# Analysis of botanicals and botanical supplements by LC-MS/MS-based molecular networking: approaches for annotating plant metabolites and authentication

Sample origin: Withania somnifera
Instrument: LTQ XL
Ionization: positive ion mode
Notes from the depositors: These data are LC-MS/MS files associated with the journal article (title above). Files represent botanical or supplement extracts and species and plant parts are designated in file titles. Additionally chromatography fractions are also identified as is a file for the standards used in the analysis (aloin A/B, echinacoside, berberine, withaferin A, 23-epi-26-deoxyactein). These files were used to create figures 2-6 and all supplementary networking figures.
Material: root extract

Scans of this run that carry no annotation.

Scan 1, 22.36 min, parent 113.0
m/e = 57.0 59.0 66.9 71.0 82.9 84.9 92.2 92.9 94.9 98.0 101.2 112.8
height = 0.069 0.031 0.358 0.238 0.101 0.807 0.990 0.528 1.000 0.046 0.093 0.051

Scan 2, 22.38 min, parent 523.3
m/e = 235.2 307.2 319.0 351.2 363.3 393.3 419.4 463.2 465.3 477.5 479.4 487.4 505.4 507.4
height = 0.255 0.268 0.230 0.367 0.246 0.231 0.181 0.921 0.328 0.268 0.294 0.278 1.000 0.191

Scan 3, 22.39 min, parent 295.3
m/e = 109.0 122.9 148.9 181.0 191.1 207.0 221.3 235.2 237.1 241.2 249.1 259.1 267.1 277.2
height = 0.113 0.082 0.076 0.067 0.202 0.116 0.065 0.094 0.173 0.070 0.140 0.090 0.096 1.000

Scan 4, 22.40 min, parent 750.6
m/e = 264.0 561.4 631.3 650.2 654.7 676.5 679.7 691.0 697.6 708.5 714.5 715.6 721.2 732.5
height = 0.085 0.044 0.050 0.047 0.048 0.061 0.086 0.071 0.208 0.047 0.211 0.388 0.047 1.000

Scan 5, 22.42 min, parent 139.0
m/e = 68.9 78.7 81.0 92.9 94.9 96.1 96.9 97.8 108.9 110.9 120.9 139.0
height = 0.037 0.033 0.059 0.120 0.157 0.061 0.528 0.111 0.034 0.335 1.000 0.162

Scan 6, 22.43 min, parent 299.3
m/e = 98.9 108.9 116.9 183.0 238.1 240.9 253.0 254.2 256.1 257.5 268.3 271.1 281.0 282.2
height = 0.395 0.085 0.078 0.089 0.455 0.146 0.542 0.448 0.110 0.127 1.000 0.202 0.992 0.245

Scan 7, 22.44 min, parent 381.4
m/e = 191.2 221.2 235.1 249.1 251.0 263.1 282.9 293.1 305.4 321.3 323.1 335.3 345.3 363.2
height = 0.096 0.109 0.109 0.101 0.101 0.108 0.131 0.223 0.111 0.440 0.348 0.134 0.207 1.000

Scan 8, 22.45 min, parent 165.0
m/e = 93.0 94.9 104.9 106.9 109.0 118.9 120.9 122.8 133.1 136.4 137.1 144.7 146.9 165.0
height = 0.047 0.174 0.069 0.380 0.481 0.125 0.149 1.000 0.036 0.049 0.466 0.094 0.756 0.052

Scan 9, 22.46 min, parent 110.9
m/e = 68.9 82.9 90.2 92.8 99.3 110.9
height = 0.136 0.048 1.000 0.061 0.143 0.045

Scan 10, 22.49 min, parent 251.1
m/e = 110.9 123.0 133.0 163.1 166.9 175.0 176.9 191.1 193.0 195.1 205.0 209.0 215.1 233.0
height = 0.097 0.210 0.085 0.072 0.083 0.125 0.087 0.160 0.252 0.116 0.120 0.187 0.262 1.000

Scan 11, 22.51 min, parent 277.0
m/e = 147.1 161.0 177.1 207.1 217.2 219.0 221.1 231.0 235.1 236.1 241.2 248.6 253.8 259.2
height = 0.059 0.046 0.050 0.043 0.044 0.090 0.067 0.113 0.771 1.000 0.066 0.072 0.042 0.133

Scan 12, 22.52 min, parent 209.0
m/e = 108.8 124.9 135.0 148.9 150.9 153.0 163.0 166.9 167.9 181.1 191.0 193.1 194.1 209.0
height = 0.183 0.150 0.223 0.348 0.290 0.288 0.229 0.596 0.891 0.174 1.000 0.511 0.259 0.420

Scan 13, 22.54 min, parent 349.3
m/e = 123.1 221.0 223.3 251.0 261.1 287.2 289.0 291.2 303.1 308.2 313.3 320.9 331.1 349.2
height = 0.085 0.148 0.137 0.086 0.327 0.091 0.195 0.502 0.185 0.177 0.270 0.100 1.000 0.298

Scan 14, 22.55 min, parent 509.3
m/e = 293.2 321.2 335.2 351.2 379.3 389.3 393.2 395.3 421.4 435.2 437.1 449.4 463.4 491.2
height = 0.180 0.190 0.282 0.193 0.186 0.153 0.230 0.165 0.329 0.148 0.146 0.509 0.215 1.000

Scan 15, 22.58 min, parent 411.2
m/e = 223.1 266.9 279.1 281.0 293.4 295.1 305.3 308.9 323.2 351.2 353.1 365.0 375.2 393.2
height = 0.206 0.114 0.188 0.187 0.175 0.190 0.141 0.111 0.435 0.262 0.301 0.257 0.264 1.000

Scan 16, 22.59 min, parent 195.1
m/e = 94.9 108.9 121.0 123.0 132.8 135.0 136.9 139.0 149.0 153.0 153.9 159.1 167.0 177.1
height = 0.056 0.073 0.122 0.067 0.059 0.292 0.307 0.068 0.251 0.233 0.081 0.151 0.628 1.000

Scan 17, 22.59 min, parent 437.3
m/e = 237.1 279.2 321.1 321.9 333.2 335.2 349.2 375.3 377.3 379.2 391.2 401.2 419.3 437.3
height = 0.084 0.099 0.116 0.092 0.095 0.127 0.128 0.089 0.380 0.245 0.204 0.225 1.000 0.106

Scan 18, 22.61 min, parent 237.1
m/e = 109.0 123.0 149.0 161.0 163.0 176.9 179.0 181.0 191.1 194.9 195.9 201.1 209.0 219.1
height = 0.099 0.157 0.110 0.068 0.104 0.236 0.288 0.100 0.148 0.072 0.176 0.197 0.109 1.000

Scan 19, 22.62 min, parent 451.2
m/e = 237.0 279.2 293.1 349.3 351.2 363.4 386.9 389.3 391.3 393.2 405.2 407.2 415.5 433.4
height = 0.130 0.185 0.148 0.109 0.101 0.119 0.107 0.193 0.453 0.540 0.161 0.136 0.126 1.000

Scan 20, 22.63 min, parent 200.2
m/e = 70.9 73.9 84.9 85.9 88.0 96.9 100.0 101.9 116.0 130.0 144.0 158.0 182.1 200.2
height = 0.055 0.142 0.072 0.052 1.000 0.054 0.075 0.851 0.217 0.205 0.098 0.046 0.230 0.355

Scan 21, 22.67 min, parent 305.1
m/e = 173.1 177.0 212.4 217.1 241.2 245.1 247.0 249.1 259.1 263.4 269.2 270.0 287.1 305.2
height = 0.058 0.109 0.128 0.100 0.430 0.106 0.220 0.063 0.261 0.083 0.430 0.065 1.000 0.276

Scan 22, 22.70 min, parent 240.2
m/e = 70.9 80.9 82.8 84.9 94.9 98.9 109.0 122.9 165.1 183.0 198.9 212.2 222.1 240.2
height = 0.053 0.221 0.257 0.065 0.686 0.050 1.000 0.183 0.074 0.873 0.222 0.105 0.338 0.678

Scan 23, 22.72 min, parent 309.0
m/e = 179.0 193.0 206.9 235.1 248.5 249.1 250.2 251.1 267.2 268.0 272.6 273.3 290.2 291.2
height = 0.110 0.104 0.160 0.115 0.132 0.199 0.117 0.573 0.113 0.140 0.129 0.141 0.379 1.000

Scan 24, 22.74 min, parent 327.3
m/e = 99.0 122.9 132.9 136.9 195.1 235.1 239.0 253.1 266.3 267.2 282.2 291.1 309.2 327.1
height = 0.213 0.137 0.169 0.216 0.130 0.282 0.185 0.381 0.465 0.246 0.331 0.196 1.000 0.175

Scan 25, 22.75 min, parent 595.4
m/e = 235.2 309.2 351.3 381.1 383.2 421.4 463.2 465.3 507.4 521.5 535.4 537.5 559.3 577.4
height = 0.170 0.232 0.219 0.164 0.301 0.299 0.246 0.378 0.222 0.172 0.703 0.240 0.182 1.000

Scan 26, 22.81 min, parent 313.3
m/e = 113.0 122.9 181.0 225.0 252.2 253.0 255.0 257.3 267.2 268.3 277.1 282.3 295.3 296.2
height = 0.176 0.159 0.343 0.131 0.407 0.170 0.228 0.125 0.115 1.000 0.163 0.241 0.752 0.173

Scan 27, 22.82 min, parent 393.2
m/e = 235.1 279.2 291.2 305.3 319.3 320.9 331.3 333.1 335.2 347.2 357.2 374.3 375.2 393.3
height = 0.130 0.115 0.118 0.101 0.101 0.117 0.174 0.443 0.752 0.160 0.186 0.187 1.000 0.211

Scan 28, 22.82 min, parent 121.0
m/e = 78.8 92.8 104.8 121.0
height = 0.097 1.000 0.250 0.401

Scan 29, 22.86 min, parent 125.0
m/e = 68.8 80.9 82.8 96.8 106.9 125.0
height = 0.063 0.075 0.112 0.602 1.000 0.153

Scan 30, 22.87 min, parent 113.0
m/e = 54.9 57.0 64.8 66.8 70.9 81.0 82.8 84.8 92.1 92.8 94.9 100.7 101.4 112.9
height = 0.045 0.054 0.031 0.286 0.068 0.041 0.033 0.656 1.000 0.303 0.765 0.130 0.093 0.106
